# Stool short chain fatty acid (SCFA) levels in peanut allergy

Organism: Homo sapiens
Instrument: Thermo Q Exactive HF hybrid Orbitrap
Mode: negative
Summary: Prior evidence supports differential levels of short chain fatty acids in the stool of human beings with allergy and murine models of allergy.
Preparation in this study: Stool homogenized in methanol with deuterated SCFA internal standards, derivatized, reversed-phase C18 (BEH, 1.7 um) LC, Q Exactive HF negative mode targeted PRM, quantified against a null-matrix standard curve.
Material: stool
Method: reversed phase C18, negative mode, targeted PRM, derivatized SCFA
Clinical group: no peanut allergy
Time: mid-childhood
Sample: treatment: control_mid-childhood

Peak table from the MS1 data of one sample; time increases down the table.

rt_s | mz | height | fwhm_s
263 | 226.8975 | 8.2e3 | 5
263 | 213.8968 | 7.7e3 | 2
263 | 200.9858 | 1.1e4 | 5
263 | 367.9067 | 9.6e3 | 17
263 | 179.9805 | 7.0e3 | 2
263 | 283.9294 | 1.2e4 | 18
263 | 355.8555 | 9.9e3 | 46
263 | 391.8883 | 8.8e3 | 9
263 | 204.9663 | 8.2e3 | 3
263 | 400.9097 | 7.9e3 | 2
264 | 190.9040 | 2.0e4 | 92
264 | 226.9004 | 1.1e4 | 16
264 | 421.8436 | 7.9e3 | 5
264 | 172.9290 | 7.7e3 | 5
264 | 359.8623 | 6.7e3 | 4
264 | 237.8973 | 1.1e4 | 4
264 | 220.9236 | 9.5e3 | 4
264 | 272.8805 | 8.2e3 | 5
264 | 362.9028 | 7.9e3 | 2
264 | 155.0453 | 7.9e3 | 2
264 | 334.8808 | 6.7e3 | 2
264 | 222.0803 | 7.3e3 | 2
264 | 326.8798 | 7.3e3 | 3
265 | 171.8311 | 1.7e4 | 4
265 | 333.8986 | 1.6e4 | 26
265 | 237.9075 | 1.1e4 | 2
265 | 353.8570 | 1.1e4 | 2
265 | 208.8367 | 9.6e3 | 18
265 | 255.9509 | 8.5e3 | 4
265 | 224.8826 | 7.3e3 | 3
265 | 235.8607 | 2.0e4 | 4
265 | 174.9139 | 1.6e4 | 8
265 | 286.9699 | 1.4e4 | 58
265 | 239.8966 | 1.2e4 | 24
265 | 290.9034 | 1.1e4 | 24
265 | 223.9178 | 1.0e4 | 21
265 | 191.9295 | 9.3e3 | 8
265 | 182.9209 | 7.9e3 | 3
266 | 282.9366 | 9.6e3 | 3
266 | 298.9399 | 9.0e3 | 2
